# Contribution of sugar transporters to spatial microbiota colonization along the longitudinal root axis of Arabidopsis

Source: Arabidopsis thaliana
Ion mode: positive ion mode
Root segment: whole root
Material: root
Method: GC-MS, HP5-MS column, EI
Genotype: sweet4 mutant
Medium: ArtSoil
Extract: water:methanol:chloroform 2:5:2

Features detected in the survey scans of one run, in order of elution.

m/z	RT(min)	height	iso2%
137.1	17.06	2.1e3	-
291.1	17.07	5.7e3	-
292.1	17.08	2.4e3	-
217.1	17.09	1.5e4	-
255.1	17.09	1.4e4	-
204.1	17.09	1.0e4	-
270.1	17.09	9.6e3	-
225.0	17.09	6.0e3	-
181.0	17.09	5.8e3	-
245.1	17.09	4.8e3	-
169.0	17.09	4.7e3	-
389.1	17.09	4.0e3	-
272.1	17.09	3.7e3	-
205.0	17.09	3.6e3	-
306.1	17.09	3.5e3	-
589.3	17.09	3.5e3	17
190.0	17.09	2.7e3	-
280.1	17.09	2.6e3	-
333.1	17.09	2.1e3	-
409.1	17.09	1.8e3	15
286.0	17.09	1.8e3	-
422.1	17.09	1.5e4	21
398.1	17.09	1.4e4	20
369.1	17.09	1.2e4	-
344.2	17.09	1.1e4	-
587.3	17.09	1.1e4	-
301.1	17.09	1.0e4	-
318.1	17.09	1.0e4	-
345.1	17.09	8.8e3	-
239.0	17.09	8.8e3	-
305.1	17.09	7.7e3	-
370.1	17.09	6.9e3	-
394.1	17.09	6.7e3	30
407.1	17.09	6.0e3	-
373.1	17.09	5.8e3	-
387.2	17.09	5.7e3	-
433.2	17.09	5.0e3	-
142.0	17.09	5.0e3	-
308.1	17.09	4.9e3	17
497.2	17.09	4.4e3	26
319.1	17.09	3.8e3	-
153.0	17.09	3.6e3	-
432.2	17.09	3.4e3	-
383.1	17.09	3.3e3	-
367.1	17.09	3.0e3	-
331.1	17.09	2.8e3	-
381.1	17.09	2.5e3	-
434.2	17.09	2.4e3	-
254.0	17.09	2.3e3	-
151.0	17.09	2.2e3	-
469.1	17.09	2.0e3	-
390.1	17.09	1.8e3	-
332.1	17.10	2.5e3	-
280.0	17.10	2.2e3	-
329.1	17.11	2.6e3	-
246.0	17.11	2.4e3	-
214.0	17.11	2.2e3	-
210.1	17.12	1.7e4	-
244.1	17.12	1.6e4	-
155.1	17.12	1.5e4	-
324.1	17.12	1.4e4	-
259.1	17.12	1.3e4	-
216.1	17.12	1.2e4	-
274.1	17.12	1.1e4	-
154.0	17.12	1.0e4	-
230.1	17.12	9.8e3	-
114.0	17.12	8.9e3	-
139.1	17.12	8.7e3	-
188.1	17.12	8.7e3	-
116.1	17.12	8.5e3	-
182.1	17.12	6.0e3	-
258.1	17.12	6.0e3	-
141.0	17.12	5.6e3	-
232.1	17.12	5.5e3	-
253.1	17.12	5.4e3	-
195.0	17.12	5.2e3	-
80.0	17.12	4.9e3	-
197.0	17.12	4.8e3	-
347.2	17.12	4.7e3	-
167.0	17.12	4.5e3	-
113.0	17.12	4.4e3	-
98.0	17.12	4.4e3	-
170.0	17.12	4.3e3	-
174.1	17.12	4.0e3	-
260.1	17.12	4.0e3	-
112.0	17.12	3.6e3	-
231.1	17.12	3.4e3	-
226.1	17.12	3.4e3	-
284.1	17.12	3.1e3	-
302.0	17.12	3.1e3	-
159.0	17.12	2.8e3	-
168.0	17.12	2.8e3	-
198.0	17.12	2.1e3	-
94.0	17.12	2.1e3	-
166.0	17.12	1.8e3	-
297.1	17.12	1.4e4	-
516.3	17.12	1.4e4	23
426.2	17.12	1.0e4	20
488.3	17.12	1.0e4	21
346.2	17.12	7.4e3	-
